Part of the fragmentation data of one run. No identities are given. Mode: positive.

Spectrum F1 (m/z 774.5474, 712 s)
mass	INTENSITY [%]
772.576	100
771.601	10
732.504	11
731.508	20
634.527	4
633.521	7
463.215	3
163.983	17
145.970	4
132.074	4
120.938	5
104.074	16

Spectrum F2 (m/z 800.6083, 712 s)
mass	INTENSITY [%]
800.607	100
798.642	2
798.591	3
798.535	2
797.636	2
797.534	6
796.516	1
738.501	1
184.050	1
178.087	2
132.074	13
105.076	1
104.075	19
86.061	1

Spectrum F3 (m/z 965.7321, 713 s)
mass	INTENSITY [%]
965.736	100
963.718	3
962.746	3
961.701	2
895.646	3
894.558	4
540.245	3
539.237	5

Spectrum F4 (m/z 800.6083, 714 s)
mass	INTENSITY [%]
800.608	100
798.609	3
798.537	3
797.648	2
797.528	6
796.511	1
544.367	2
472.361	1
355.175	1
184.053	1
178.082	3
167.956	2
132.074	8
104.074	23

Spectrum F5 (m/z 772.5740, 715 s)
mass	INTENSITY [%]
772.575	100
770.623	12
769.610	8
733.510	5
732.504	10
731.501	22
711.479	5
634.530	5
633.522	8
463.220	6
163.982	13
132.072	4
120.940	4
104.074	7

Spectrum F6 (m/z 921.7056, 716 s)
mass	INTENSITY [%]
921.706	100
918.593	3
645.274	2
645.226	1
643.231	1
640.293	1
628.216	1
627.220	2
626.223	2
625.221	4
621.271	1
537.219	1
310.270	2
309.267	2

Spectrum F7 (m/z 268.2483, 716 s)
mass	INTENSITY [%]
227.240	8
226.234	100
186.199	66
184.182	18
95.050	8

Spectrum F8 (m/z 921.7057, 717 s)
mass	INTENSITY [%]
921.706	100
919.609	2
918.589	4
645.269	6
643.231	6
640.289	2
639.280	2
627.222	5
626.224	6
625.222	13
608.261	2
580.258	2
579.256	2
537.224	3

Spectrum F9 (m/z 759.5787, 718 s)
mass	INTENSITY [%]
759.579	100
757.585	4
756.608	1
649.450	1
648.454	4
647.451	10
628.562	1
535.318	3
518.316	1
409.372	1
375.285	1
375.242	2
349.187	1
97.069	1

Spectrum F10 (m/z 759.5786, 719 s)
mass	INTENSITY [%]
759.578	100
757.581	3
756.633	1
756.589	1
650.464	1
649.456	1
648.454	7
647.451	13
536.329	1
535.326	4
423.200	1
349.188	1
101.036	1
97.068	1

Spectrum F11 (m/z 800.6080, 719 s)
mass	INTENSITY [%]
800.608	100
798.595	3
798.534	2
797.639	3
797.530	7
796.547	1
355.177	1
184.052	3
178.087	2
167.958	2
133.076	1
132.074	14
105.079	2
104.075	17

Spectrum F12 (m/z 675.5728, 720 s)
mass	INTENSITY [%]
673.521	10
672.505	10
614.548	20
422.303	10
384.361	35
383.358	100
257.212	15
175.126	14
161.107	41
149.106	17
147.089	18
135.086	17
109.070	14
95.051	12

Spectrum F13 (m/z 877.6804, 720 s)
mass	INTENSITY [%]
877.680	100
875.608	2
874.589	7
873.581	2
812.495	1
812.449	1
811.461	3
596.284	6
595.281	11
594.281	6
593.268	3
535.239	2
534.253	2
311.273	1

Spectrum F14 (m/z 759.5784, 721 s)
mass	INTENSITY [%]
759.578	100
757.577	5
756.623	1
756.586	1
649.463	1
648.458	6
647.452	13
536.324	1
535.320	2
423.188	1
350.195	1
349.187	2
255.199	1
149.105	1

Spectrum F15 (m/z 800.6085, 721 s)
mass	INTENSITY [%]
800.608	100
798.591	4
797.657	1
797.606	1
797.530	11
796.510	2
738.495	1
544.359	1
184.050	2
178.084	2
167.954	1
132.073	8
105.077	1
104.075	17

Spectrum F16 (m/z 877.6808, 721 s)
mass	INTENSITY [%]
877.680	100
875.709	1
875.614	1
875.562	1
874.577	2
813.474	1
812.469	2
811.470	2
596.278	2
595.283	3
594.280	5
593.272	2
534.259	1
309.269	1

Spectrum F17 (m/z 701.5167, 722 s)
mass	INTENSITY [%]
701.513	88
699.535	7
317.159	4
294.125	10
293.122	100

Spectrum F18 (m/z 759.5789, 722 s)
mass	INTENSITY [%]
759.579	100
757.578	7
756.616	2
649.462	2
648.454	8
647.450	18
536.323	1
535.317	3
517.305	1
350.190	1
349.186	6
311.259	1
255.195	1
97.066	1

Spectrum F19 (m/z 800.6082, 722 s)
mass	INTENSITY [%]
800.608	100
798.646	3
798.588	5
798.538	6
797.656	4
797.625	3
797.531	13
796.529	3
185.055	2
184.050	3
167.957	2
133.077	1
132.074	6
104.075	20

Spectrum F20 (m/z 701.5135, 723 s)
mass	INTENSITY [%]
701.514	97
699.537	5
317.162	5
294.126	13
293.122	100

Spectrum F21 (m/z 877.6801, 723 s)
mass	INTENSITY [%]
877.679	100
875.671	2
875.637	2
874.604	2
873.563	1
812.469	2
811.473	5
743.616	1
596.280	2
595.277	2
594.271	2
535.274	1
309.261	1
207.979	1

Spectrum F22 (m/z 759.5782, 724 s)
mass	INTENSITY [%]
759.579	100
757.579	7
756.609	1
649.455	2
648.453	5
647.452	10
536.335	2
535.322	3
423.185	1
349.188	5
255.196	1
203.157	1
149.106	1
81.035	1

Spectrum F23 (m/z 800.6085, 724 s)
mass	INTENSITY [%]
800.609	100
798.651	3
798.593	6
798.528	6
797.644	3
797.528	19
796.532	3
738.495	2
472.355	1
184.052	6
178.085	2
167.954	3
132.074	6
104.075	18

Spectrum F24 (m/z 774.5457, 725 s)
mass	INTENSITY [%]
774.550	100
772.576	87
771.617	17
733.504	14
732.506	51
731.502	100
634.525	19
633.523	36
464.221	8
463.216	20
307.289	18
163.984	68
120.936	19
104.074	17

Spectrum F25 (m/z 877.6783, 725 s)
mass	INTENSITY [%]
877.679	100
875.696	5
875.649	6
875.585	7
874.623	9
813.478	5
812.464	12
811.461	32
763.520	5
741.579	4
685.470	4
594.272	6
593.279	5
128.115	4

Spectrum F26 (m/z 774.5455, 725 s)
mass	INTENSITY [%]
774.547	91
772.574	67
771.610	13
733.508	14
732.507	52
731.503	100
634.526	22
633.521	47
611.541	14
463.215	34
307.286	20
163.984	76
120.937	31
104.075	16

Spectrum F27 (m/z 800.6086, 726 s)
mass	INTENSITY [%]
800.608	100
798.635	3
798.536	12
797.661	4
797.530	35
796.526	7
185.968	1
185.052	1
184.050	7
178.083	1
167.956	2
132.074	8
105.077	2
104.075	18

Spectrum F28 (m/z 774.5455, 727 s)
mass	INTENSITY [%]
774.546	90
772.576	39
733.505	9
732.505	46
731.502	100
634.525	15
633.523	40
611.539	10
463.217	28
307.288	21
163.984	63
145.971	11
120.937	29
104.075	9

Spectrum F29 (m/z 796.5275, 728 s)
mass	INTENSITY [%]
796.527	100
794.654	2
794.521	1
793.661	2
753.488	4
737.491	2
736.489	2
735.489	2
361.264	2
185.968	3
184.052	26
167.955	11
132.073	4
104.075	8

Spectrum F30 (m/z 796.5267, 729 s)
mass	INTENSITY [%]
796.527	100
794.669	2
793.656	2
754.493	2
753.482	3
361.265	5
185.968	4
185.055	2
184.051	39
167.956	10
132.075	3
128.114	1
124.906	2
104.075	7

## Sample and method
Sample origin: Sarcophyton trocheliophorum
Instrument: maXis
Sample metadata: setting: Wonder Channel; extract: dichloromethane-methanol (1:1); method: C18 reverse phase, ESI positive, maXis; material: soft coral crude extract; latitude and longitude as deposited: 7.18 N, 134.36 E
Study: Sarcophyton coral samples from Palau
Keywords: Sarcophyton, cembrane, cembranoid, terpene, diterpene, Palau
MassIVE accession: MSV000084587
